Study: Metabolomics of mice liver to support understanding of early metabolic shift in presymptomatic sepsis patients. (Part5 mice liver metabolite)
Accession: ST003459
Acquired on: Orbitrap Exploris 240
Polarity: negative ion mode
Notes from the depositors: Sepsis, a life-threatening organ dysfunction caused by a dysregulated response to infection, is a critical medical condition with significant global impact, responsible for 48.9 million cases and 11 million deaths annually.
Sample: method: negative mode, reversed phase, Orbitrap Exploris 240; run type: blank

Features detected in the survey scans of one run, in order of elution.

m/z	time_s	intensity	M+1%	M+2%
344.864	716	3.3e4	-	-
284.878	716	3.2e4	-	-
167.923	716	2.8e4	-	-
187.873	716	2.4e4	-	-
244.884	717	4.8e4	-	-
276.896	717	3.6e4	-	-
463.890	717	3.6e4	-	-
318.798	718	3.7e4	-	-
288.937	718	3.5e4	-	-
619.767	718	3.3e4	-	-
260.902	718	3.0e4	-	-
616.768	718	3.0e4	-	-
221.843	718	2.8e4	-	-
617.768	718	2.8e4	-	-
748.724	718	2.4e4	-	-
178.961	718	4.0e4	-	-
75.009	718	3.7e4	-	-
236.920	718	3.6e4	-	-
414.851	718	3.4e4	-	-
166.920	718	2.6e4	-	-
418.846	719	4.0e4	-	-
333.864	719	3.2e4	-	-
131.944	719	3.1e4	-	-
337.876	719	2.7e4	-	-
678.797	719	2.6e4	-	-
369.877	720	3.6e4	-	-
230.905	720	3.5e4	-	-
756.740	720	3.0e4	-	-
556.720	720	3.4e4	-	-
134.988	720	2.8e4	-	-
388.890	720	2.7e4	-	-
494.815	720	2.6e4	-	-
138.899	720	2.6e4	-	-
536.211	720	2.3e4	-	-
793.691	721	4.3e4	-	-
141.936	721	3.8e4	-	-
147.939	721	3.6e4	-	-
237.959	721	3.3e4	-	-
166.994	721	3.0e4	-	-
201.867	721	2.7e4	-	-
100.936	721	2.6e4	-	-
143.914	721	2.2e4	-	-
297.925	722	4.2e4	-	-
355.849	722	3.0e4	-	-
189.889	722	2.6e4	-	-
538.802	722	3.3e4	-	-
356.130	723	5.1e4	-	-
519.778	723	4.5e4	-	-
187.889	723	4.3e4	-	-
417.849	723	4.0e4	-	-
320.834	723	3.5e4	-	-
130.940	723	2.8e4	-	-
402.851	723	2.6e4	-	-
611.717	724	3.8e4	-	-
437.814	724	3.7e4	-	-
466.796	724	2.5e4	-	-
214.880	724	3.4e4	-	-
256.921	724	3.3e4	-	-
171.947	724	3.3e4	-	-
493.820	724	2.8e4	-	-
452.923	725	3.2e4	-	-
522.776	725	2.8e4	-	-
203.074	725	3.5e4	-	-
535.807	725	2.8e4	-	-
526.810	725	2.6e4	-	-
790.696	726	4.8e4	-	-
147.935	726	3.9e4	-	-
142.929	726	3.5e4	-	-
246.908	726	3.5e4	-	-
455.787	726	3.1e4	-	-
86.947	726	3.1e4	-	-
128.871	726	3.0e4	-	-
230.905	726	3.0e4	-	-
131.935	726	2.5e4	-	-
358.841	727	5.2e4	-	-
582.881	727	2.8e4	-	-
102.934	727	9.7e4	-	-
365.884	727	4.9e4	-	-
407.879	727	3.5e4	-	-
517.779	727	3.2e4	-	-
276.896	727	2.6e4	-	-
218.868	727	2.4e4	-	-
223.951	728	4.9e4	-	-
393.894	728	4.4e4	-	-
657.717	728	4.3e4	-	-
178.961	728	4.2e4	-	-
147.942	728	3.7e4	-	-
355.849	728	3.5e4	-	-
336.846	728	3.1e4	-	-
321.872	729	3.1e4	-	-
348.839	729	3.0e4	-	-
210.916	729	2.8e4	-	-
630.765	729	2.6e4	-	-
710.723	729	2.5e4	-	-
260.917	729	4.8e4	-	-
384.935	729	4.1e4	-	-
228.897	729	3.8e4	-	-
156.895	729	3.5e4	-	-
164.836	729	3.5e4	-	-
538.826	729	2.8e4	-	-
284.878	729	2.6e4	-	-
672.780	730	4.5e4	-	-
141.936	731	4.7e4	-	-
294.880	731	3.8e4	-	-
250.884	731	3.6e4	-	-
669.749	731	3.4e4	-	-
330.899	731	2.9e4	-	-
324.846	731	2.9e4	-	-
325.907	731	3.5e4	-	-
288.936	731	3.3e4	-	-
165.895	731	2.4e4	-	-
191.932	732	6.6e4	-	-
539.826	732	3.6e4	-	-
579.812	732	3.5e4	-	-
619.767	732	3.4e4	-	-
193.997	732	2.8e4	-	-
454.135	732	2.8e4	-	-
238.858	732	2.6e4	-	-
667.704	733	3.6e4	-	-
602.765	733	2.9e4	-	-
673.706	733	2.8e4	-	-
305.861	733	5.1e4	-	-
654.721	733	3.5e4	-	-
466.796	733	3.4e4	-	-
287.939	733	3.4e4	-	-
591.761	733	3.4e4	-	-
130.940	733	3.0e4	-	-
301.918	733	2.3e4	-	-
214.880	734	2.7e4	-	-
102.934	735	8.4e4	-	-
285.853	735	4.8e4	-	-
500.784	735	4.8e4	-	-
182.902	735	4.6e4	-	-
262.858	735	4.4e4	-	-
418.846	735	3.8e4	-	-
561.865	735	3.7e4	-	-
557.815	735	3.6e4	-	-
173.876	735	3.5e4	-	-
482.811	735	3.4e4	-	-
624.708	735	3.4e4	-	-
463.891	735	3.3e4	-	-
220.945	735	2.9e4	-	-
167.924	735	2.8e4	-	-
541.823	735	2.7e4	-	-
178.949	735	2.5e4	-	-
292.883	735	3.3e4	-	-
403.849	735	3.0e4	-	-
611.717	735	3.0e4	-	-
498.850	735	2.9e4	-	-
408.880	735	2.8e4	-	-
159.008	735	2.6e4	-	-
199.851	736	4.3e4	-	-
142.929	736	4.0e4	-	-
306.924	736	3.7e4	-	-
102.942	736	2.9e4	-	-
210.867	737	5.1e4	-	-
149.004	737	4.7e4	-	-
308.864	737	4.7e4	-	-
679.705	737	4.6e4	-	-
202.929	737	3.9e4	-	-
209.919	737	3.7e4	-	-
624.753	737	3.3e4	-	-
131.944	737	3.2e4	-	-
538.801	737	3.0e4	-	-
221.842	737	2.6e4	-	-
126.905	737	2.4e4	-	-
324.835	738	4.3e4	-	-
250.884	738	3.8e4	-	-
294.880	738	3.6e4	-	-
594.838	738	3.4e4	-	-
369.877	738	3.3e4	-	-
232.859	738	2.9e4	-	-
119.033	738	2.8e4	-	-
367.877	738	2.7e4	-	-
384.935	739	4.7e4	-	-
340.203	739	3.4e4	-	-
238.859	739	3.4e4	-	-
518.831	739	3.9e4	-	-
208.977	739	3.3e4	-	-
669.750	739	2.9e4	-	-
738.767	740	4.8e4	-	-
101.981	740	3.3e4	-	-
330.899	740	2.9e4	-	-
426.104	740	2.6e4	-	-
204.974	741	4.4e4	-	-
517.780	741	3.2e4	-	-
790.696	741	2.7e4	-	-
616.767	741	2.7e4	-	-
678.797	741	2.5e4	-	-
102.934	741	6.4e4	-	-
468.816	741	3.1e4	-	-
348.839	741	2.4e4	-	-
199.894	742	3.5e4	-	-
474.781	742	3.4e4	-	-
335.881	742	2.6e4	-	-
234.932	742	2.6e4	-	-
166.994	743	4.3e4	-	-
372.901	743	4.2e4	-	-
748.724	743	3.9e4	-	-
237.959	743	3.2e4	-	-
464.803	743	2.7e4	-	-
553.876	743	2.5e4	-	-
178.904	743	3.1e4	-	-
155.897	743	3.1e4	-	-
324.846	743	2.9e4	-	-
624.706	744	3.2e4	-	-
333.865	744	3.2e4	-	-
158.893	744	2.4e4	-	-
147.935	745	3.8e4	-	-
321.872	745	3.4e4	-	-
617.767	745	3.2e4	-	-
218.869	745	2.8e4	-	-
209.928	745	2.6e4	-	-
246.908	745	3.4e4	-	-
227.887	745	3.1e4	-	-
591.762	745	3.1e4	-	-
154.974	745	3.0e4	-	-
225.799	745	3.0e4	-	-
388.890	745	2.9e4	-	-
394.818	745	2.7e4	-	-
257.913	745	2.6e4	-	-
305.910	745	2.5e4	-	-
328.890	745	2.3e4	-	-
187.873	746	4.0e4	-	-
454.135	746	3.9e4	-	-
248.922	746	3.7e4	-	-
327.906	746	3.6e4	-	-
306.924	746	3.4e4	-	-
355.849	746	3.1e4	-	-
191.946	746	3.0e4	-	-
319.890	746	3.0e4	-	-
404.954	746	2.7e4	-	-
398.887	746	2.6e4	-	-
522.776	747	3.9e4	-	-
172.894	747	3.6e4	-	-
203.074	747	3.3e4	-	-
414.851	747	3.3e4	-	-
146.943	747	2.9e4	-	-
659.750	747	2.7e4	-	-
218.952	747	3.8e4	-	-
128.871	747	3.5e4	-	-
860.678	747	3.5e4	-	-
192.890	747	3.1e4	-	-
348.839	747	2.5e4	-	-
102.934	748	8.4e4	-	-
206.855	748	3.3e4	-	-
187.097	748	3.2e4	-	-
256.921	748	3.1e4	-	-
257.906	748	3.0e4	-	-
306.908	748	2.8e4	-	-
327.832	748	3.9e4	-	-
778.710	748	3.9e4	-	-
602.765	748	3.1e4	-	-
201.867	748	2.9e4	-	-
518.832	749	4.0e4	-	-
155.897	749	4.0e4	-	-
544.818	749	3.8e4	-	-
654.719	749	3.3e4	-	-
525.771	749	2.6e4	-	-
679.704	749	2.5e4	-	-
204.018	750	4.5e4	-	-
654.806	750	4.2e4	-	-
624.707	750	3.7e4	-	-
266.896	750	3.1e4	-	-
156.895	750	3.7e4	-	-
187.873	750	3.5e4	-	-
355.849	751	3.8e4	-	-
669.749	751	3.4e4	-	-
117.000	751	3.3e4	-	-
464.803	751	3.1e4	-	-
426.104	751	2.9e4	-	-
257.920	752	4.5e4	-	-
164.836	752	4.4e4	-	-
498.850	752	3.3e4	-	-
557.814	752	2.3e4	-	-
483.792	752	2.4e4	-	-
489.826	753	4.2e4	-	-
141.936	753	4.2e4	-	-
417.849	753	4.1e4	-	-
104.929	753	3.8e4	-	-
159.887	753	3.6e4	-	-
342.825	753	3.4e4	-	-
235.827	753	3.2e4	-	-
159.860	753	2.8e4	-	-
309.857	754	5.4e4	-	-
174.951	754	3.5e4	-	-
102.934	754	7.8e4	-	-
218.868	754	3.5e4	-	-
518.832	754	3.3e4	-	-
305.910	754	3.2e4	-	-
328.891	754	2.8e4	-	-
193.997	754	2.7e4	-	-
790.695	755	4.5e4	-	-
208.977	755	3.9e4	-	-
672.780	755	3.7e4	-	-
561.866	755	3.6e4	-	-
191.946	755	3.3e4	-	-
261.881	755	3.0e4	-	-
181.907	756	4.3e4	-	-
171.947	756	4.2e4	-	-
131.944	756	4.2e4	-	-
312.837	756	3.8e4	-	-
284.878	756	3.4e4	-	-
330.899	756	2.8e4	-	-
224.909	756	4.1e4	-	-
641.777	756	3.5e4	-	-
168.836	756	2.8e4	-	-
306.925	756	2.7e4	-	-
209.919	757	4.6e4	-	-
238.858	757	3.5e4	-	-
340.203	757	3.2e4	-	-
101.981	757	3.1e4	-	-
142.929	758	4.5e4	-	-
199.851	758	3.3e4	-	-
388.890	758	2.7e4	-	-
483.792	758	2.3e4	-	-
248.922	758	4.1e4	-	-
367.877	758	3.5e4	-	-
594.838	758	2.7e4	-	-
320.834	758	2.6e4	-	-
579.812	759	3.7e4	-	-
538.802	759	3.6e4	-	-
260.902	759	3.5e4	-	-
204.974	759	3.5e4	-	-
148.939	759	3.1e4	-	-
178.949	759	2.9e4	-	-
100.953	759	2.8e4	-	-
186.113	759	2.4e4	-	-
290.937	759	2.4e4	-	-
178.904	760	4.0e4	-	-
452.923	760	3.7e4	-	-
474.781	760	3.4e4	-	-
318.798	760	3.3e4	-	-
617.768	760	3.0e4	-	-
195.855	760	2.6e4	-	-
342.854	760	4.5e4	-	-
667.704	760	4.4e4	-	-
189.889	760	2.4e4	-	-
231.871	761	3.7e4	-	-
179.903	761	3.2e4	-	-
130.940	761	2.8e4	-	-
339.807	762	5.5e4	-	-
325.907	762	4.2e4	-	-
778.711	762	3.6e4	-	-
372.902	762	3.5e4	-	-
250.884	762	2.7e4	-	-
187.889	762	3.6e4	-	-
166.921	762	3.2e4	-	-
493.819	762	3.1e4	-	-
679.704	762	2.9e4	-	-
324.908	762	2.8e4	-	-
327.831	763	4.5e4	-	-
306.859	763	3.8e4	-	-
276.896	763	3.3e4	-	-
766.695	763	3.1e4	-	-
159.887	763	3.0e4	-	-
266.897	763	2.9e4	-	-
193.997	763	2.9e4	-	-
764.694	763	2.6e4	-	-
488.808	763	2.5e4	-	-
468.817	763	2.3e4	-	-
350.858	764	6.2e4	-	-
550.800	764	5.6e4	-	-
176.949	764	5.3e4	-	-
244.884	764	5.2e4	-	-
418.846	764	4.8e4	-	-
89.941	764	4.7e4	-	-
147.935	764	4.7e4	-	-
451.808	764	4.6e4	-	-
235.827	764	4.6e4	-	-
191.936	764	4.4e4	-	-
230.905	764	4.3e4	-	-
228.897	764	4.0e4	-	-
367.877	764	4.0e4	-	-
611.717	764	3.9e4	-	-
256.868	764	3.8e4	-	-
220.945	764	3.5e4	-	-
527.808	764	3.5e4	-	-
189.940	764	3.1e4	-	-
187.097	764	3.6e4	-	-
297.864	764	3.4e4	-	-
654.720	764	2.9e4	-	-
437.814	764	2.7e4	-	-
102.942	764	2.6e4	-	-
202.929	765	4.6e4	-	-
669.750	765	3.9e4	-	-
203.074	765	3.7e4	-	-
131.944	765	3.4e4	-	-
790.694	765	3.3e4	-	-
292.883	765	3.3e4	-	-
557.814	765	2.8e4	-	-
482.811	765	2.7e4	-	-
201.867	766	4.6e4	-	-
284.878	766	4.2e4	-	-
186.853	766	3.9e4	-	-
86.947	766	3.5e4	-	-
413.195	766	3.0e4	-	-
553.876	766	2.9e4	-	-
312.837	766	4.3e4	-	-
225.799	766	3.9e4	-	-
